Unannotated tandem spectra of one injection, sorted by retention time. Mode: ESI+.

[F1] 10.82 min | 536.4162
536.416   702,
534.395   190,
534.289   49,
478.240   228,
464.208   54,
419.227   75,
356.242   46,
321.242   73,
255.119   49,
240.105   66,
238.161   80,
223.156   45,
185.080   93,
184.076   999,
181.029   70,
175.094   45,
173.115   47,
166.066   99,
125.002   313,
111.117   47,
104.109   889,
63.906   55

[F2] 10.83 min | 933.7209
637.471   79,
636.469   448,
635.466   999,
374.235   30,
373.231   133,
356.227   40,
355.221   263,
338.213   30,
337.210   178

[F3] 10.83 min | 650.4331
650.436   83,
391.207   93,
374.193   72,
373.193   357,
372.197   146,
371.193   999,
370.196   177,
369.193   80,
355.182   180,
354.186   79,
353.182   336,
352.176   248,
351.171   76,
350.160   108,
334.160   53,
332.149   49,
299.116   92,
295.100   86,
289.099   46,
284.096   60,
271.088   138,
215.061   177

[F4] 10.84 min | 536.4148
536.414   526,
534.398   190,
533.400   90,
533.342   64,
479.241   143,
478.241   146,
464.227   56,
321.244   97,
266.845   60,
240.101   195,
185.081   84,
184.077   999,
167.071   57,
166.066   108,
125.031   67,
125.002   283,
123.121   60,
117.061   64,
110.111   60,
105.136   57,
105.113   70,
104.110   748

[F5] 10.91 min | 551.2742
551.274   999,
537.253   18,
536.250   69,
535.243   30,
525.282   47,
524.280   135,
523.277   381,
522.268   36,
508.254   45,
507.250   18,
496.289   34,
495.284   119,
479.247   17,
477.236   22,
463.220   33,
452.258   29,
451.256   59,
450.245   24,
449.239   31,
435.227   27,
423.261   30,
408.236   23

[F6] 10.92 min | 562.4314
562.432   679,
560.424   58,
548.386   35,
545.426   45,
387.154   35,
361.180   59,
322.255   72,
321.245   193,
304.181   35,
299.254   43,
261.116   35,
251.796   34,
185.079   167,
184.128   33,
184.076   758,
166.066   72,
151.083   34,
143.009   35,
125.003   227,
105.113   160,
104.110   999,
67.994   41

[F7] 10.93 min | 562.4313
562.431   669,
560.417   118,
404.239   38,
396.329   36,
321.244   84,
299.254   37,
266.174   69,
265.107   61,
254.307   35,
243.116   37,
225.016   36,
185.131   37,
184.076   794,
181.028   55,
166.065   112,
155.006   37,
137.133   57,
125.002   265,
105.114   113,
104.110   999,
97.104   35,
63.979   38

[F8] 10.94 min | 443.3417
443.340   999,
441.340   24,
441.301   45,
357.284   27,
355.211   32,
259.170   21,
205.126   29,
203.180   24,
201.132   31,
182.086   35,
166.097   35,
165.094   299,
165.058   31,
163.148   20,
163.128   23,
162.187   20,
157.106   37,
147.885   22,
141.102   20,
135.128   27,
121.087   38,
119.090   22

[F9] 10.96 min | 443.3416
443.341   999,
441.309   38,
424.383   32,
373.229   26,
355.216   29,
238.161   23,
219.180   37,
205.097   24,
203.180   29,
193.110   23,
191.190   34,
177.164   36,
166.093   52,
165.095   278,
163.151   42,
147.121   36,
147.077   25,
147.052   32,
137.093   22,
136.079   43,
133.106   37,
120.087   34

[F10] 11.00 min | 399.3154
399.314   999,
397.371   53,
397.236   54,
397.181   52,
355.223   114,
321.244   122,
308.187   70,
296.148   105,
287.088   54,
286.087   56,
271.093   58,
255.211   57,
218.060   76,
217.058   76,
214.130   52,
191.007   71,
187.013   86,
160.989   71,
155.017   64,
142.008   54,
115.969   55,
95.087   67

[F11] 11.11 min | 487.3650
487.369   999,
485.371   89,
465.766   82,
448.727   102,
437.226   75,
355.222   73,
342.161   91,
331.161   95,
314.325   73,
305.156   74,
305.132   76,
302.188   88,
268.123   82,
191.033   83,
187.930   87,
178.166   80,
165.095   101,
143.062   84,
139.079   75,
136.968   92,
135.115   73,
95.087   81

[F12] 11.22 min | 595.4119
592.767   38,
569.181   51,
355.132   41,
341.181   38,
337.200   40,
336.193   171,
335.248   59,
335.194   868,
321.245   114,
319.222   48,
319.148   38,
318.185   230,
317.258   46,
317.183   999,
317.115   45,
316.776   42,
315.187   65,
314.244   41,
196.988   39,
191.115   52,
184.027   39,
151.079   109

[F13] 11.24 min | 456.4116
456.412   999,
397.337   286,
336.205   87,
335.190   78,
317.181   73,
313.337   73,
277.085   84,
263.180   72,
237.949   72,
231.219   96,
203.180   209,
191.179   137,
185.137   98,
173.136   110,
168.104   85,
159.098   73,
148.822   72,
144.103   328,
123.116   106,
119.089   84,
109.106   101,
98.997   72

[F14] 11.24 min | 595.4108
470.265   82,
373.279   86,
345.197   60,
337.198   93,
336.198   228,
335.193   721,
327.237   66,
323.207   63,
321.242   75,
321.215   73,
321.178   77,
318.187   248,
317.184   999,
229.059   72,
192.112   70,
191.008   63,
186.003   70,
177.059   63,
152.082   79,
151.079   88,
135.118   64,
103.012   61

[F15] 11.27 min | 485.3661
485.366   999,
483.409   36,
465.335   66,
423.324   51,
397.275   46,
346.854   36,
321.280   65,
299.099   36,
276.044   41,
231.194   39,
229.125   37,
203.080   49,
201.170   35,
166.101   35,
152.158   42,
145.078   35,
135.095   40,
135.034   35,
133.083   41,
132.087   35,
132.044   35,
100.096   35

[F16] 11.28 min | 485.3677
485.366   999,
483.352   92,
482.388   36,
470.178   25,
439.857   26,
383.191   28,
342.253   28,
327.187   26,
323.165   27,
321.287   47,
321.238   27,
317.264   30,
291.734   25,
282.910   25,
221.153   26,
203.080   30,
181.924   25,
175.077   28,
170.078   27,
153.135   24,
148.115   25,
140.069   26

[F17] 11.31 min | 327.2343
327.236   999,
325.220   229,
319.655   121,
308.302   113,
303.246   139,
303.180   193,
274.824   110,
271.175   108,
241.101   110,
204.232   116,
187.100   123,
180.098   113,
173.103   133,
172.992   174,
171.082   110,
149.138   175,
138.952   118,
137.099   120,
126.063   108,
121.103   121,
116.068   108,
105.071   110

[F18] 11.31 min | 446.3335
427.353   39,
313.283   46,
303.184   43,
231.152   49,
218.131   51,
204.115   51,
203.110   111,
189.093   75,
182.084   264,
177.096   65,
166.097   224,
165.094   999,
165.057   488,
151.079   147,
148.046   42,
147.046   61,
137.097   138,
137.082   75,
136.079   517,
123.048   65,
121.101   42,
107.088   53

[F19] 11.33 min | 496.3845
493.335   174,
489.221   119,
449.342   133,
355.359   154,
341.320   168,
340.356   119,
322.352   307,
262.967   113,
246.035   108,
229.128   125,
208.206   106,
173.021   561,
167.040   108,
157.079   114,
157.014   153,
155.014   999,
137.136   128,
136.023   116,
124.025   111,
113.138   109,
111.113   113,
98.986   671

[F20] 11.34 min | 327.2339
327.235   999,
309.225   85,
308.266   118,
293.278   73,
293.216   80,
279.125   75,
263.250   121,
237.223   86,
223.147   78,
185.102   98,
167.136   82,
165.165   85,
161.083   91,
151.067   90,
149.138   81,
144.084   78,
135.117   80,
117.035   73,
109.105   142,
98.072   91,
95.090   71,
93.077   76

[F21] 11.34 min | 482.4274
482.423   999,
480.354   104,
480.310   133,
479.344   166,
285.252   101,
253.123   111,
235.259   114,
220.102   105,
191.106   131,
179.072   145,
176.011   101,
169.076   115,
165.093   657,
157.004   108,
155.012   149,
149.135   118,
144.104   99,
140.073   257,
139.118   101,
137.103   130,
113.007   112,
107.083   99

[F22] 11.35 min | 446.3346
443.339   70,
430.352   66,
335.186   62,
319.167   60,
294.292   63,
206.128   66,
203.110   121,
201.131   189,
191.114   84,
182.083   244,
175.115   72,
166.094   77,
165.095   999,
165.057   411,
151.081   70,
137.098   163,
136.123   54,
136.080   334,
131.087   55,
123.047   79,
119.051   114,
91.056   72

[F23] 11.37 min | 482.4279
482.429   999,
480.341   175,
427.377   247,
424.347   168,
381.278   175,
321.280   239,
321.228   173,
299.066   170,
293.250   186,
261.191   244,
233.117   180,
217.025   183,
173.022   175,
165.119   198,
165.093   808,
158.963   173,
157.084   420,
155.017   219,
151.079   170,
145.037   173,
139.114   257,
133.092   224

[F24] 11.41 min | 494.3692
494.368   143,
477.364   37,
476.358   92,
421.333   35,
420.330   70,
341.365   85,
340.364   300,
323.355   329,
322.352   999,
155.013   110

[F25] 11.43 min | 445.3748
443.336   85,
383.262   80,
357.222   74,
259.136   70,
203.191   104,
203.110   185,
201.131   161,
189.090   121,
183.085   89,
182.084   336,
177.093   107,
174.023   67,
166.096   192,
165.094   999,
165.057   504,
149.135   99,
149.101   115,
147.045   90,
144.034   78,
137.100   69,
136.078   867,
123.048   134

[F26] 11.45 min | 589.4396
589.439   999,
466.252   46,
411.367   55,
354.317   46,
351.248   45,
335.258   85,
333.245   49,
327.278   53,
321.251   54,
317.190   49,
301.131   71,
293.227   46,
268.143   47,
252.005   47,
209.128   54,
184.078   59,
180.180   78,
163.112   54,
139.084   46,
119.092   45,
104.108   77,
98.102   45

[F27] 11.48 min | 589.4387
589.437   999,
587.428   71,
587.346   90,
587.306   71,
575.450   74,
574.442   94,
554.286   69,
414.342   89,
412.378   79,
411.366   243,
410.257   68,
351.289   99,
336.260   73,
335.256   152,
333.157   76,
321.244   107,
317.192   79,
301.146   149,
271.097   85,
268.110   84,
267.057   72,
217.200   79

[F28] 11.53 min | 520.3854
520.384   211,
503.381   36,
502.373   124,
479.355   54,
447.345   47,
446.346   74,
368.387   40,
367.383   119,
366.379   417,
350.375   52,
349.371   327,
348.369   999,
155.013   72

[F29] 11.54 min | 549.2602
549.259   999,
547.499   27,
547.419   39,
531.246   29,
523.273   95,
522.267   146,
521.264   367,
505.269   25,
494.269   42,
493.271   86,
475.230   45,
462.204   38,
461.204   53,
455.385   26,
449.244   40,
448.230   35,
447.222   36,
437.367   37,
434.212   26,
433.208   33,
421.245   45,
184.079   32

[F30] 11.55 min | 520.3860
520.386   193,
503.373   43,
502.373   139,
447.349   51,
446.345   107,
367.380   141,
366.379   343,
350.372   75,
349.371   318,
348.368   999,
155.013   87,
142.030   45

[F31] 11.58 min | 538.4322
538.432   700,
536.481   59,
536.423   161,
535.304   75,
509.300   81,
499.314   45,
422.262   43,
327.211   52,
311.306   46,
311.187   43,
250.087   37,
187.153   64,
184.113   38,
184.077   999,
166.096   62,
166.059   93,
165.094   108,
155.018   46,
142.028   176,
125.004   182,
105.114   146,
104.110   874

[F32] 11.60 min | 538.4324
538.432   630,
536.413   124,
535.315   92,
510.305   73,
509.300   73,
367.337   106,
327.205   56,
255.216   51,
240.101   118,
185.081   78,
184.076   692,
181.027   116,
179.121   50,
166.066   118,
165.094   173,
155.011   95,
142.032   67,
133.090   53,
125.002   369,
119.090   70,
105.114   138,
104.110   999

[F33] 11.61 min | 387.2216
385.394   684,
370.216   873,
327.235   684,
313.140   716,
301.144   768,
283.232   779,
283.131   694,
270.280   736,
231.125   705,
221.024   673,
217.027   842,
207.072   673,
203.019   894,
192.992   673,
189.007   747,
184.991   999,
180.008   726,
171.001   694,
155.006   947,
149.999   673,
148.988   684,
147.091   716

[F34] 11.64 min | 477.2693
477.271   999,
465.467   100,
374.860   104,
359.251   97,
331.206   129,
311.113   90,
289.103   105,
259.072   97,
231.142   125,
225.152   100,
195.122   183,
187.144   103,
182.008   93,
179.075   107,
177.058   96,
165.095   122,
161.146   93,
153.128   99,
137.061   142,
133.095   112,
111.086   90,
105.070   99

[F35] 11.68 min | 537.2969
537.296   999,
535.326   19,
523.278   39,
522.271   73,
521.266   23,
511.307   58,
510.303   112,
509.302   354,
508.256   38,
494.274   24,
463.257   36,
449.244   28,
438.283   42,
437.279   115,
436.269   25,
435.262   30,
423.254   20,
422.255   22,
184.077   95,
165.094   21,
125.003   24,
104.111   84

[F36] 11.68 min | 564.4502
564.449   999,
562.433   56,
505.264   42,
504.259   91,
503.250   61,
491.238   34,
285.219   30,
238.078   31,
185.080   34,
184.078   783,
181.031   34,
166.066   101,
125.003   277,
105.113   81,
104.110   981,
98.988   32

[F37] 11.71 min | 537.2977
537.297   999,
523.277   24,
522.273   78,
521.265   22,
511.307   28,
510.305   159,
509.302   412,
508.257   37,
494.278   22,
493.235   16,
465.309   14,
463.257   33,
450.246   15,
449.244   32,
438.281   30,
437.278   95,
436.270   31,
435.262   28,
422.256   30,
421.247   17,
407.226   17,
104.111   18

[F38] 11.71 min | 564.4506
564.450   712,
562.436   87,
504.258   94,
490.241   43,
240.105   49,
185.081   63,
184.077   607,
181.029   33,
166.065   43,
125.002   211,
105.114   53,
104.110   999

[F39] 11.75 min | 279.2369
252.132   652,
243.125   232,
231.125   315,
229.129   207,
228.103   137,
226.097   161,
222.250   126,
222.120   999,
221.115   124,
215.110   588,
214.102   424,
207.143   110,
207.097   310,
201.096   188,
194.089   154,
193.088   176,
187.151   133,
167.066   123,
151.064   153,
149.026   531,
121.030   122,
109.104   137

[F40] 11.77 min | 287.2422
287.242   999,
285.227   258,
269.230   148,
217.159   191,
174.144   150,
165.128   160,
161.139   153,
161.101   176,
157.105   147,
149.100   179,
147.120   163,
145.103   256,
143.090   217,
142.079   151,
136.091   154,
135.084   383,
131.089   479,
129.070   190,
119.090   167,
117.074   271,
105.073   229,
93.073   183

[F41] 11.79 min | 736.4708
310.094   91,
309.100   128,
308.098   999,
291.070   52,
290.085   52,
234.068   34,
233.064   213,
181.049   43,
180.054   51,
179.052   672,
166.097   97,
165.095   582,
162.026   215,
144.012   39,
130.053   30

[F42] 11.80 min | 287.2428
287.243   999,
285.226   295,
251.914   144,
199.151   175,
195.791   128,
192.878   137,
189.132   171,
175.150   407,
171.126   152,
161.136   164,
161.097   233,
157.105   174,
147.118   131,
145.105   197,
145.062   186,
143.090   393,
133.104   141,
131.090   175,
129.072   161,
119.090   315,
109.102   382,
105.074   258

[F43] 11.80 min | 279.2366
252.131   769,
243.120   185,
233.118   274,
231.124   298,
229.127   205,
228.103   233,
226.097   213,
223.065   170,
222.118   606,
215.153   178,
215.111   420,
214.104   509,
209.113   149,
207.096   316,
206.095   260,
180.077   213,
150.031   208,
149.026   999,
143.084   156,
121.103   212,
111.084   242,
106.065   217

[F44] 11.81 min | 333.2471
333.246   999,
331.269   102,
331.227   95,
302.293   95,
296.172   96,
286.900   95,
245.114   95,
242.092   95,
224.129   96,
221.237   93,
211.209   99,
190.031   93,
154.952   96,
149.102   121,
145.071   99,
144.997   92,
139.117   95,
136.132   130,
109.103   152,
107.094   98,
105.075   93,
95.086   129

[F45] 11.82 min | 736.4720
379.286   30,
310.093   81,
309.099   127,
308.097   999,
233.064   208,
179.052   634,
166.099   55,
165.095   412,
163.028   38,
162.025   202,
130.054   37

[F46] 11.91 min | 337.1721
203.026   269,
199.002   324,
189.009   580,
187.009   477,
185.013   999,
184.988   573,
182.999   286,
176.989   496,
174.994   592,
170.999   796,
169.017   482,
167.036   344,
167.006   320,
165.024   353,
164.998   293,
157.016   356,
155.006   370,
153.022   345,
152.998   423,
143.002   571,
140.992   322,
131.004   480

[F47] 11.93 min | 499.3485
499.348   999,
482.343   35,
481.335   42,
455.342   17,
452.394   17,
443.312   20,
326.194   16,
319.194   18,
283.328   15,
239.002   15,
217.037   16,
189.168   18,
184.077   18,
179.123   15,
178.862   15,
157.014   15,
156.018   24,
155.012   50,
147.119   20,
117.072   16,
98.988   34,
94.067   16

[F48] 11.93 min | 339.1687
201.025   352,
201.005   406,
199.005   529,
191.005   429,
189.008   999,
187.009   338,
185.012   414,
176.989   342,
174.993   579,
172.994   634,
170.997   763,
164.998   610,
159.013   426,
157.020   412,
156.984   333,
153.023   324,
150.982   341,
144.996   433,
143.002   742,
142.984   320,
140.987   462,
131.002   329

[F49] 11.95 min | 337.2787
337.277   536,
225.047   320,
199.028   361,
199.004   510,
189.008   999,
185.013   447,
184.988   379,
183.000   367,
176.989   307,
174.993   720,
172.996   464,
170.997   697,
169.014   384,
167.014   411,
165.025   290,
164.998   444,
157.019   389,
155.003   509,
143.002   560,
140.990   535,
132.998   360,
131.002   578

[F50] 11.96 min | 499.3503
499.349   999,
481.341   30,
480.669   31,
420.267   21,
302.151   21,
283.175   26,
280.995   21,
261.104   32,
242.096   23,
229.063   25,
214.055   20,
209.197   21,
190.172   20,
186.123   29,
173.024   21,
165.093   34,
161.143   22,
155.013   48,
142.943   21,
140.072   30,
124.124   21,
98.984   42

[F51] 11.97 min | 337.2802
337.277   999,
225.047   293,
205.027   267,
199.008   562,
191.008   399,
189.010   652,
185.014   574,
184.988   367,
183.033   275,
174.993   459,
171.000   808,
167.042   332,
167.016   294,
165.023   390,
164.998   444,
157.017   319,
156.982   275,
153.024   543,
151.011   250,
143.000   367,
140.993   406,
131.005   293

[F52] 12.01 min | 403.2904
403.290   999,
371.260   107,
343.270   84,
319.266   48,
273.187   48,
273.157   83,
254.108   48,
252.125   48,
247.241   47,
235.047   47,
206.153   65,
193.015   51,
189.127   46,
171.139   53,
169.108   54,
167.002   51,
156.998   53,
155.011   61,
153.996   46,
150.014   49,
141.094   47,
133.069   73

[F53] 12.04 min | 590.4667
590.466   782,
588.448   235,
575.534   36,
338.282   40,
337.277   98,
275.237   49,
246.754   33,
240.106   82,
229.057   33,
185.082   56,
184.077   776,
181.031   49,
174.060   55,
166.064   117,
137.987   33,
125.003   189,
105.112   67,
104.110   999,
98.986   44,
87.012   33

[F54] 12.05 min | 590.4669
590.466   713,
588.455   224,
572.456   39,
570.300   37,
338.283   110,
337.275   121,
285.146   48,
276.237   40,
275.241   40,
253.111   43,
240.104   43,
213.122   50,
189.143   39,
186.078   47,
185.080   115,
184.078   964,
181.030   92,
167.069   50,
166.067   77,
125.003   279,
105.116   120,
104.110   999

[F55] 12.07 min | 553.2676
553.268   999,
551.377   26,
551.279   23,
550.385   17,
550.268   22,
523.283   17,
421.209   22,
420.188   48,
419.190   53,
382.333   22,
374.392   17,
369.341   22,
342.332   18,
337.274   27,
298.205   18,
239.179   17,
198.188   18,
154.910   18,
153.087   20,
135.081   16,
119.118   18,
98.988   21

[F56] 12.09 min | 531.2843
531.282   64,
460.365   51,
380.404   50,
362.382   106,
323.139   70,
264.288   47,
263.131   181,
190.057   83,
188.046   51,
181.095   46,
175.045   49,
171.114   52,
163.085   48,
135.084   134,
134.072   76,
133.067   130,
133.029   48,
120.093   188,
119.088   999,
117.074   78,
104.112   51,
104.061   55

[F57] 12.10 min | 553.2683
553.268   999,
551.269   16,
508.141   12,
420.191   29,
419.191   117,
382.339   13,
372.249   16,
369.339   22,
361.289   13,
358.070   12,
288.867   12,
285.113   15,
284.295   14,
244.200   12,
221.992   12,
205.098   12,
165.161   12,
131.072   13,
120.092   23,
119.087   17,
102.013   12,
98.994   13

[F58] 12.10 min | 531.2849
499.361   86,
429.300   73,
398.215   64,
380.396   67,
362.388   161,
264.133   62,
263.133   119,
197.082   87,
190.061   91,
165.093   60,
159.127   60,
151.148   71,
144.106   77,
136.094   77,
135.083   145,
134.068   67,
133.070   328,
120.091   139,
119.089   999,
117.071   102,
107.087   70,
103.058   109

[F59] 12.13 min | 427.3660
427.360   90,
425.297   63,
219.178   68,
219.145   137,
217.122   77,
215.142   68,
205.127   186,
203.110   163,
191.112   205,
189.097   87,
177.131   71,
177.095   149,
175.112   78,
166.095   144,
165.096   999,
163.118   144,
159.119   67,
153.065   68,
151.079   85,
149.101   117,
139.078   85,
120.082   147

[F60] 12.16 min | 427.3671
233.159   43,
231.142   57,
219.141   74,
217.129   41,
216.119   37,
206.132   46,
205.126   126,
204.117   39,
203.112   61,
201.129   47,
191.111   138,
189.095   40,
187.118   64,
177.095   176,
175.117   75,
166.098   106,
165.094   999,
163.115   105,
163.078   37,
149.101   115,
137.100   61,
120.084   54

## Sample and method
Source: Homo sapiens
MS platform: maXis
Study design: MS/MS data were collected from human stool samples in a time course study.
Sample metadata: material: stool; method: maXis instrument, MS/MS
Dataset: Human Stool Study from Human Stool
MassIVE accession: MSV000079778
